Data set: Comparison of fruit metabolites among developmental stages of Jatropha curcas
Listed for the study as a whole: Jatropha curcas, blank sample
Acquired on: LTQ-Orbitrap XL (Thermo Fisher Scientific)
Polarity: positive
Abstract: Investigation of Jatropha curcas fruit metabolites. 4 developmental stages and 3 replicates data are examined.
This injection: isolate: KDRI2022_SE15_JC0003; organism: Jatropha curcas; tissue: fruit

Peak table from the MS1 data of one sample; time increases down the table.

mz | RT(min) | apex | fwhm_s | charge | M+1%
698.677 | 5.45 | 6.7e4 | 13 | - | -
939.578 | 5.45 | 6.4e4 | 8 | - | -
614.715 | 5.45 | 6.2e4 | 13 | - | -
1038.516 | 5.45 | 6.2e4 | 8 | - | -
904.585 | 5.45 | 6.0e4 | 11 | - | -
1098.516 | 5.45 | 5.9e4 | 10 | - | -
1100.514 | 5.45 | 5.9e4 | 8 | - | -
1074.507 | 5.45 | 5.6e4 | 6 | - | -
206.890 | 5.45 | 5.4e4 | 8 | - | -
788.131 | 5.45 | 5.2e4 | 8 | 1 | 72
981.559 | 5.45 | 4.8e4 | 8 | - | -
446.793 | 5.45 | 4.6e4 | 11 | - | -
619.706 | 5.45 | 4.2e4 | 6 | - | -
938.579 | 5.45 | 4.0e4 | 6 | - | -
988.547 | 5.45 | 3.8e4 | 6 | - | -
745.648 | 5.48 | 2.3e5 | 9 | 1 | 60
787.629 | 5.48 | 2.3e5 | 9 | 1 | 68
913.572 | 5.48 | 2.0e5 | 9 | 1 | 77
1030.528 | 5.48 | 1.9e5 | 11 | 1 | 46
703.667 | 5.48 | 1.8e5 | 11 | 1 | 57
955.552 | 5.48 | 1.6e5 | 11 | 1 | 87
997.533 | 5.48 | 1.6e5 | 9 | 1 | 61
905.584 | 5.48 | 1.4e5 | 10 | 1 | 60
1116.487 | 5.48 | 1.3e5 | 8 | - | -
1039.514 | 5.48 | 1.1e5 | 9 | 1 | 99
206.882 | 5.48 | 1.0e5 | 15 | - | -
290.853 | 5.48 | 1.0e5 | 13 | - | -
661.686 | 5.48 | 1.0e5 | 11 | - | -
122.930 | 5.48 | 1.0e5 | 9 | - | -
866.599 | 5.48 | 9.4e4 | 11 | - | -
290.839 | 5.48 | 8.7e4 | 13 | - | -
660.687 | 5.48 | 8.6e4 | 11 | - | -
1200.450 | 5.48 | 8.2e4 | 9 | - | -
1081.495 | 5.48 | 7.2e4 | 9 | 1 | 94
662.686 | 5.48 | 7.0e4 | 9 | - | -
157.063 | 5.48 | 6.6e4 | 22 | - | -
996.534 | 5.48 | 5.9e4 | 9 | - | -
1118.486 | 5.48 | 5.7e4 | 6 | - | -
914.073 | 5.48 | 5.2e4 | 8 | 1 | 87
872.092 | 5.48 | 4.7e4 | 9 | - | -
